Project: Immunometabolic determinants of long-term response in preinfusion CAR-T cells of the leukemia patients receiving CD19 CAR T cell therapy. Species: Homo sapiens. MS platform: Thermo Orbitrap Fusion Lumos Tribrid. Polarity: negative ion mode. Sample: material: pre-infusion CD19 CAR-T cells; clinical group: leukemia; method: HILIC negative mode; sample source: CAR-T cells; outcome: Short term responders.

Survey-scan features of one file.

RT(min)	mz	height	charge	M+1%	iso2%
10.82	122.0360	4.9e4	-	-	-
10.82	136.0516	3.7e4	-	-	-
10.85	124.0404	2.7e5	-	-	-
10.87	202.0899	1.5e5	-	-	-
10.88	98.0247	2.9e5	-	-	-
10.89	124.0404	2.9e5	-	-	-
10.89	202.0644	1.6e5	-	-	-
10.89	115.0401	2.3e5	-	-	-
10.89	116.0353	1.6e5	-	-	-
10.94	124.1220	2.1e5	-	-	-
10.94	91.0302	1.9e5	-	-	-
10.95	116.0353	1.8e5	-	-	-
11.00	138.0310	3.0e4	-	-	-
11.00	114.0197	1.9e5	-	-	-
11.00	233.9784	1.1e5	-	-	-
11.00	84.0091	3.0e4	-	-	-
11.01	83.0251	2.4e5	-	-	-
11.01	99.0200	8.2e4	-	-	-
11.01	125.0357	7.5e4	-	-	-
11.01	112.0153	7.3e4	-	-	-
11.04	291.9888	1.9e5	-	-	-
11.04	215.9599	8.0e4	-	-	-
11.04	202.4741	4.1e4	-	-	-
11.04	267.9343	3.7e4	-	-	-
11.05	202.1026	3.9e4	-	-	-
11.08	91.0302	2.0e5	-	-	-
11.08	249.9781	8.0e4	-	-	-
11.13	91.0302	1.9e5	-	-	-
11.14	119.0251	5.8e4	-	-	-
11.16	125.0438	3.1e4	-	-	-
11.20	134.0526	3.4e4	-	-	-
11.20	89.0268	3.3e4	-	-	-
11.22	202.0564	5.9e4	-	-	-
11.22	188.9494	3.7e4	-	-	-
11.22	174.9925	3.3e4	-	-	-
11.23	91.0302	1.8e5	-	-	-
11.24	207.9674	3.2e4	-	-	-
11.25	75.0107	3.0e4	-	-	-
11.29	114.0197	2.1e5	-	-	-
11.29	91.0302	1.7e5	-	-	-
11.29	83.0251	1.6e5	-	-	-
11.31	202.0900	1.2e5	-	-	-
11.31	202.0610	5.8e4	-	-	-
11.35	99.0088	1.4e5	-	-	-
11.35	90.0197	3.9e4	-	-	-
11.37	133.0144	2.5e5	-	-	-
11.37	103.0038	8.5e4	-	-	-
11.42	105.0194	4.2e4	-	-	-
11.44	72.9931	2.1e5	-	-	-
11.44	175.0249	1.4e5	-	-	-
11.44	202.0566	5.4e4	-	-	-
11.44	157.0139	3.2e4	-	-	-
11.45	91.0302	1.6e5	-	-	-
11.45	132.0304	4.2e4	-	-	-
11.45	72.0091	3.3e4	-	-	-
11.48	76.0121	3.3e4	-	-	-
11.49	202.0897	1.2e5	-	-	-
11.49	202.0878	1.1e5	-	-	-
11.49	134.0520	3.7e4	-	-	-
11.50	88.0041	3.4e5	-	-	-
11.50	87.0200	5.2e4	-	-	-
11.51	102.0197	1.4e5	-	-	-
11.51	92.9749	3.6e4	-	-	-
11.52	101.0245	2.9e5	-	-	-
11.52	114.0198	2.3e5	1	7	-
11.53	115.0401	3.3e5	-	-	-
11.53	122.0248	2.9e5	-	-	-
11.53	100.0041	2.3e5	-	-	-
11.53	94.0299	2.1e5	-	-	-
11.53	116.0354	2.1e5	-	-	-
11.53	96.0091	7.7e4	-	-	-
11.53	416.0224	4.4e4	-	-	-
11.53	101.0357	3.8e4	-	-	-
11.53	123.0089	3.5e4	-	-	-
11.53	220.8870	3.1e4	-	-	-
11.54	141.0306	8.0e4	-	-	-
11.54	151.0514	7.7e4	-	-	-
11.54	113.0357	7.6e4	-	-	-
11.54	140.0354	6.8e4	-	-	-
11.54	97.0408	6.5e4	-	-	-
11.54	126.0197	6.3e4	-	-	-
11.54	155.0463	6.0e4	-	-	-
11.54	136.0404	4.6e4	-	-	-
11.54	169.0619	4.5e4	-	-	-
11.54	124.0517	4.4e4	-	-	-
11.54	107.0252	4.2e4	-	-	-
11.54	152.0467	3.6e4	-	-	-
11.54	144.0303	3.5e4	-	-	-
11.54	121.0408	3.5e4	-	-	-
11.54	167.0463	3.3e4	-	-	-
11.54	138.0310	3.0e4	-	-	-
11.55	95.0251	3.2e5	-	-	-
11.55	83.0251	2.5e5	-	-	-
11.55	137.0357	1.3e5	-	-	-
11.55	115.0513	7.9e4	-	-	-
11.55	86.0248	6.6e4	-	-	-
11.55	130.0510	5.7e4	-	-	-
11.55	82.0298	5.1e4	-	-	-
11.55	110.0361	4.8e4	-	-	-
11.55	218.9597	4.5e4	-	-	-
11.55	132.0568	3.5e4	-	-	-
11.55	148.0518	3.1e4	-	-	-
11.55	150.0674	3.1e4	-	-	-
11.56	109.0408	2.6e5	-	-	-
11.56	128.0354	2.4e5	1	7	8
11.56	114.0197	2.3e5	1	7	-
11.56	124.1220	1.9e5	-	-	-
11.56	110.0248	1.4e5	-	-	-
11.56	230.9800	1.1e5	-	-	-
11.56	139.0513	5.3e4	-	-	-
11.56	120.0569	5.2e4	-	-	-
11.56	202.0531	3.9e4	-	-	-
11.56	157.0619	3.5e4	-	-	-
11.56	123.0565	6.4e4	-	-	-
11.56	165.0670	4.6e4	-	-	-
11.56	159.0776	3.5e4	-	-	-
11.56	100.0405	3.2e4	-	-	-
11.58	106.0412	2.8e5	1	6	-
11.58	123.0219	9.9e4	-	-	-
11.58	112.0405	5.5e4	-	-	-
11.58	127.0514	5.0e4	-	-	-
11.58	126.0310	3.8e4	-	-	-
11.59	202.0641	1.7e5	-	-	-
11.59	382.8827	3.3e4	-	-	-
11.60	299.0062	7.0e4	-	-	-
11.61	208.9307	6.0e4	-	-	-
11.61	390.9649	5.6e4	-	-	-
11.61	201.6831	3.4e4	-	-	-
11.62	118.0299	8.3e4	-	-	-
11.62	172.8305	6.3e4	-	-	-
11.62	177.0406	3.6e4	-	-	-
11.62	107.0364	3.1e4	-	-	-
11.63	168.8363	7.0e4	-	-	-
11.63	147.0201	3.1e4	-	-	-
11.63	174.8286	3.1e4	-	-	-
11.64	170.8333	1.1e5	-	-	-
11.64	314.9786	9.3e4	-	-	-
11.64	187.8612	8.3e4	-	-	-
11.64	218.0064	6.1e4	-	-	-
11.64	189.8582	5.5e4	-	-	-
11.64	276.9407	4.9e4	-	-	-
11.64	374.9163	3.9e4	-	-	-
11.64	286.8983	3.2e4	-	-	-
11.64	202.4721	3.1e4	-	-	-
11.65	160.8421	2.6e5	-	-	-
11.65	292.9133	9.0e4	-	-	-
11.65	88.0040	2.7e5	-	-	-
11.65	162.8391	2.5e5	-	-	-
11.65	164.8362	8.9e4	-	-	-
11.65	127.0013	7.4e4	-	-	-
11.65	273.9786	3.1e4	-	-	-
11.67	184.8867	3.4e4	-	-	-
11.68	202.0580	7.6e4	-	-	-
11.68	202.0963	7.2e4	-	-	-
11.69	96.9762	3.9e4	-	-	-
11.70	116.9286	2.0e5	-	-	-
11.70	179.0381	5.1e4	-	-	-
11.70	202.0548	5.0e4	-	-	-
11.73	178.9728	1.7e5	-	-	-
11.73	194.9467	4.9e4	-	-	-
11.73	186.8656	3.4e4	-	-	-
11.73	223.0199	3.2e4	-	-	-
11.74	85.0044	2.9e5	-	-	-
11.74	260.9756	4.6e4	-	-	-
11.74	202.4742	4.2e4	-	-	-
11.74	202.0495	3.5e4	-	-	-
11.74	176.9360	3.1e4	-	-	-
11.76	201.6867	3.5e4	-	-	-
11.77	216.9283	1.2e5	-	-	-
11.77	336.8874	4.3e4	-	-	-
11.79	116.9286	3.2e5	-	-	-
11.79	88.0040	2.5e5	-	-	-
11.79	202.0613	6.2e4	-	-	-
11.80	198.9183	5.2e4	-	-	-
11.83	179.0381	7.2e4	-	-	-
11.83	128.0353	1.7e5	-	-	-
11.84	85.0043	2.9e5	-	-	-
11.84	91.0302	1.5e5	-	-	-
11.84	357.1039	5.1e4	-	-	-
11.84	338.8986	3.2e4	-	-	-
11.85	147.0120	1.2e5	-	-	-
11.89	91.0302	1.4e5	-	-	-
11.89	202.0931	1.2e5	-	-	-
11.91	174.9469	1.1e5	-	-	-
11.92	202.0612	9.1e4	-	-	-
11.92	202.0536	5.4e4	-	-	-
11.93	85.0044	3.2e5	-	-	-
11.93	91.0302	1.5e5	-	-	-
11.93	295.0047	3.7e4	-	-	-
11.93	88.0040	2.6e5	-	-	-
11.96	128.0354	1.7e5	-	-	-
11.98	181.9473	4.3e4	-	-	-
11.98	177.9032	3.9e4	-	-	-
12.00	119.0170	2.3e5	-	-	-
12.00	91.0302	1.5e5	-	-	-
12.00	334.8730	5.9e4	-	-	-
12.01	213.8796	6.2e4	-	-	-
12.03	112.9993	2.9e5	-	-	-
12.04	202.0550	5.2e4	-	-	-
12.04	213.0014	3.8e4	-	-	-
12.05	91.0302	1.4e5	-	-	-
12.05	198.9838	4.1e4	-	-	-
12.07	202.0643	2.1e5	-	-	-
12.07	154.9283	6.8e4	-	-	-
12.08	119.0170	2.6e5	-	-	-
12.08	115.0401	2.1e5	-	-	-
12.09	202.0485	3.4e4	-	-	-
12.10	202.0897	1.6e5	-	-	-
12.15	119.0170	3.1e5	-	-	-
12.16	91.0302	1.5e5	-	-	-
12.16	201.6829	4.3e4	-	-	-
12.17	112.9992	2.6e5	-	-	-
12.18	202.0612	1.3e5	-	-	-
12.20	119.0170	3.3e5	-	-	-
12.20	202.0465	4.4e4	-	-	-
12.23	201.3521	3.0e4	-	-	-
12.24	91.0302	1.4e5	-	-	-
12.24	201.6857	4.4e4	-	-	-
12.25	111.0201	3.0e5	-	-	-
12.31	201.6821	4.4e4	-	-	-
12.33	112.9893	3.7e4	-	-	-
12.33	112.9880	3.3e4	-	-	-
12.35	370.8687	1.0e5	1	23	-
12.35	434.8613	6.9e4	-	-	-
12.35	314.8734	3.7e4	-	-	-
12.42	112.9894	3.8e4	-	-	-
12.43	115.0401	2.0e5	-	-	-
12.44	202.1024	4.3e4	-	-	-
12.48	202.0572	7.0e4	-	-	-
12.49	112.9992	2.6e5	-	-	-
12.52	202.0612	1.2e5	-	-	-
12.56	201.6830	4.4e4	-	-	-
12.56	112.9893	4.3e4	-	-	-
12.57	202.4744	4.2e4	-	-	-
12.59	91.0302	1.2e5	-	-	-
12.65	112.9992	2.4e5	-	-	-
12.65	202.0580	7.3e4	-	-	-
12.67	202.0473	3.0e4	-	-	-
12.68	202.0898	2.3e5	-	-	-
12.68	112.9894	4.5e4	-	-	-
12.72	202.0581	7.7e4	-	-	-
12.73	202.4758	3.2e4	-	-	-
12.74	202.0537	4.3e4	-	-	-
12.80	112.9992	2.2e5	-	-	-
12.80	235.9535	1.3e5	-	-	-
12.80	286.9120	8.9e4	-	-	-
12.84	202.0605	8.8e4	-	-	-
12.90	202.4723	3.2e4	-	-	-
12.91	112.9992	2.3e5	-	-	-
12.94	202.0414	3.8e4	-	-	-
12.95	201.6861	3.9e4	-	-	-
12.96	237.0912	3.3e4	-	-	-
12.97	202.0897	2.2e5	-	-	-
12.97	202.0573	9.9e4	-	-	-
12.97	202.0505	3.8e4	-	-	-
12.99	112.9878	4.9e4	-	-	-
12.99	116.9327	3.0e4	-	-	-
12.99	136.8917	3.9e4	-	-	-
13.02	202.0643	1.9e5	-	-	-
13.04	112.9992	2.2e5	-	-	-
13.06	202.0580	8.5e4	-	-	-
13.09	202.4732	4.2e4	-	-	-
13.13	178.2925	3.1e4	-	-	-
13.14	202.0898	2.6e5	-	-	-
13.14	116.9338	3.0e4	-	-	-
13.18	116.9338	3.1e4	-	-	-
13.19	112.9992	2.4e5	-	-	-
13.20	286.9119	5.3e4	-	-	-
13.21	235.9535	1.1e5	-	-	-
13.21	370.8686	8.0e4	-	-	-
13.21	112.9892	6.4e4	-	-	-
13.21	250.9815	4.2e4	-	-	-
13.22	202.4759	4.7e4	-	-	-
13.23	216.8537	3.4e4	-	-	-
13.24	134.8947	1.2e5	-	-	-
13.26	235.9536	1.1e5	-	-	-
13.30	201.6849	5.0e4	-	-	-
13.31	202.0887	2.2e5	-	-	-
13.31	202.0603	1.4e5	-	-	-
13.31	202.0457	4.9e4	-	-	-
13.33	91.0302	1.3e5	-	-	-
13.37	202.4729	5.1e4	-	-	-
13.37	116.9339	3.6e4	-	-	-
13.38	202.0487	4.8e4	-	-	-
13.40	113.0244	4.9e4	-	-	-
13.41	370.8687	1.3e5	-	-	-
13.41	235.9536	6.4e4	-	-	-
13.41	286.9119	5.2e4	-	-	-
13.42	201.6834	5.5e4	-	-	-
13.43	112.9892	7.7e4	-	-	-
13.43	202.0899	3.0e5	-	-	-
13.44	115.0401	2.1e5	-	-	-
13.44	201.6862	4.7e4	-	-	-
13.44	174.9641	3.1e4	-	-	-
13.46	134.8653	3.6e4	-	-	-
13.52	116.9339	4.0e4	-	-	-
13.58	250.9815	4.6e4	-	-	-
13.59	202.4726	5.8e4	-	-	-
13.60	235.9535	9.3e4	-	-	-
13.60	286.9119	5.5e4	-	-	-
13.64	202.0456	5.9e4	-	-	-
13.64	202.1087	4.3e4	-	-	-
13.64	116.9342	4.1e4	-	-	-
13.65	202.0571	7.1e4	-	-	-
13.68	174.9641	3.2e4	-	-	-
13.68	112.9878	6.6e4	-	-	-
13.69	202.0900	2.6e5	-	-	-
13.69	112.9892	8.9e4	-	-	-
13.71	202.0996	9.0e4	-	-	-
13.71	202.4743	6.0e4	-	-	-
13.71	202.0500	5.6e4	-	-	-
13.71	201.6824	4.6e4	-	-	-
13.71	174.9639	3.2e4	-	-	-
13.73	235.9535	9.5e4	-	-	-
13.74	125.9000	3.7e4	-	-	-
13.76	202.0580	1.2e5	-	-	-
13.76	201.6855	6.3e4	-	-	-
13.76	202.0382	4.1e4	-	-	-
13.76	174.9641	4.1e4	-	-	-
13.76	116.9341	3.7e4	-	-	-
13.78	202.0643	3.2e5	-	-	-
13.82	112.9892	8.2e4	-	-	-
13.82	116.9342	3.8e4	-	-	-
13.83	112.9881	8.7e4	-	-	-
13.83	235.9535	7.0e4	-	-	-
13.83	250.9815	4.6e4	-	-	-
13.84	286.9119	3.3e4	-	-	-
13.86	201.3522	4.6e4	-	-	-
13.86	202.8092	4.3e4	-	-	-
13.88	202.0897	2.9e5	-	-	-
13.88	202.0993	1.0e5	-	-	-
13.89	202.4721	4.4e4	-	-	-
13.92	112.9898	8.2e4	-	-	-
13.99	112.9895	9.0e4	-	-	-
14.00	202.0641	3.0e5	-	-	-
14.01	201.6818	4.3e4	-	-	-
14.02	202.4740	6.5e4	-	-	-
14.03	115.0400	2.3e5	-	-	-
14.03	202.0444	4.3e4	-	-	-
14.03	202.0380	4.2e4	-	-	-
14.03	116.9342	4.1e4	-	-	-
14.04	202.0518	5.5e4	-	-	-
14.07	125.9000	3.2e4	-	-	-
14.08	202.0993	9.2e4	-	-	-
14.10	202.0568	9.8e4	-	-	-
14.11	178.2921	3.6e4	-	-	-
14.13	174.9641	4.2e4	-	-	-
14.14	202.0469	5.7e4	-	-	-
14.15	121.0295	3.3e5	-	-	-
14.15	202.0369	3.8e4	-	-	-
14.16	202.0579	1.4e5	-	-	-
14.16	112.9888	8.7e4	-	-	-
14.23	202.1089	4.3e4	-	-	-
14.23	202.1154	3.2e4	-	-	-
14.23	286.9118	3.0e4	-	-	-
14.24	112.9887	1.1e5	-	-	-
14.24	85.0059	3.2e4	-	-	-
14.27	112.9894	9.0e4	-	-	-
14.27	202.1025	8.2e4	-	-	-
14.27	116.9341	5.1e4	-	-	-
14.28	113.0244	5.6e4	-	-	-
14.31	201.6862	5.1e4	-	-	-
14.32	155.0092	3.1e4	-	-	-
14.33	116.9340	4.2e4	-	-	-
14.34	174.9641	4.6e4	-	-	-
14.35	155.0092	3.3e4	-	-	-
14.36	202.0994	1.0e5	-	-	-
14.36	201.6831	6.5e4	-	-	-
14.38	208.9343	2.3e5	-	-	-
14.38	235.9535	1.3e5	-	-	-
14.38	210.9312	9.9e4	-	-	-
14.38	370.8687	7.6e4	-	-	-
14.38	132.8678	7.4e4	-	-	-
14.38	209.9338	3.3e4	-	-	-
14.39	250.9814	6.4e4	-	-	-
14.39	113.9942	3.9e4	-	-	-
14.39	134.8652	3.7e4	-	-	-
14.40	202.1124	3.0e4	-	-	-
14.41	174.9640	3.7e4	-	-	-
14.41	112.9888	8.6e4	-	-	-
14.41	116.9341	4.4e4	-	-	-
14.45	113.9941	4.9e4	-	-	-
14.47	286.9117	3.5e4	-	-	-
14.48	201.6864	7.2e4	-	-	-
14.49	202.0574	1.0e5	-	-	-
14.49	125.9000	3.5e4	-	-	-
14.49	112.9810	3.8e4	-	-	-
14.50	113.9942	5.6e4	-	-	-
14.51	112.9824	3.9e4	-	-	-
14.52	116.9341	4.0e4	-	-	-
14.53	85.0060	3.3e4	-	-	-
14.55	112.9890	1.3e5	-	-	-
14.55	288.0022	3.0e4	-	-	-
14.56	202.0457	5.6e4	-	-	-
14.57	178.2918	3.8e4	-	-	-
14.58	208.9343	3.3e5	-	-	-
14.58	235.9535	2.0e5	-	-	-
14.58	210.9313	1.4e5	-	-	-
14.58	233.9784	3.9e4	-	-	-
14.58	232.9303	3.1e4	-	-	-
